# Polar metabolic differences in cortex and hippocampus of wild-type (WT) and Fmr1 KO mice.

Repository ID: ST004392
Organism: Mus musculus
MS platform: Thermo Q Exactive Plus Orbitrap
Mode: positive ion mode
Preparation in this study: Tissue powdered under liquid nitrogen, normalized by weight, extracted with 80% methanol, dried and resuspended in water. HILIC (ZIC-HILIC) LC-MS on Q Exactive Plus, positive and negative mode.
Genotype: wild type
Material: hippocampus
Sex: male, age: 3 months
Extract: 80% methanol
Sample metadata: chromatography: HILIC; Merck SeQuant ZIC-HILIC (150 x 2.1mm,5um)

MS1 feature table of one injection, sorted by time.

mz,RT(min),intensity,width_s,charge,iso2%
203.107,0.71,2.3e4,18,-,-
138.017,0.71,2.1e4,23,-,-
242.248,0.73,2.6e4,28,-,-
341.397,0.73,2.1e4,31,-,-
86.060,0.76,4.6e5,26,-,-
105.954,0.76,2.3e5,16,-,-
224.914,0.76,1.9e5,12,-,-
236.027,0.76,1.5e5,18,-,-
226.913,0.76,1.3e5,12,-,-
274.274,0.76,3.0e4,57,-,-
164.136,0.76,2.5e4,54,-,-
92.037,0.78,4.7e5,34,-,-
290.269,0.78,3.9e4,35,-,-
126.077,0.78,2.0e4,15,-,-
115.070,0.78,2.0e4,13,-,-
106.087,0.80,3.4e4,32,-,-
174.149,0.80,3.2e4,28,-,-
82.014,0.80,2.6e4,16,-,-
246.133,0.80,2.3e4,45,-,-
156.158,0.83,3.5e5,10,-,-
409.271,0.83,2.9e5,9,-,-
423.130,0.83,2.2e5,22,-,-
411.094,0.83,1.9e5,23,-,-
393.297,0.83,1.8e5,6,-,-
290.074,0.83,1.6e5,10,-,-
101.108,0.83,1.0e5,20,-,-
141.139,0.83,1.0e5,19,-,-
463.198,0.83,1.0e5,16,-,-
530.529,0.83,9.8e4,10,-,-
176.020,0.83,7.9e4,22,-,-
245.165,0.83,7.4e4,12,-,-
383.117,0.83,6.1e4,13,-,-
137.107,0.83,5.9e4,19,-,-
204.051,0.83,5.2e4,26,-,-
465.196,0.83,5.0e4,13,-,-
143.064,0.83,4.8e4,47,-,-
112.095,0.83,4.7e4,16,-,-
409.151,0.83,4.5e4,20,-,-
445.407,0.83,4.4e4,13,-,-
271.143,0.83,3.4e4,34,-,-
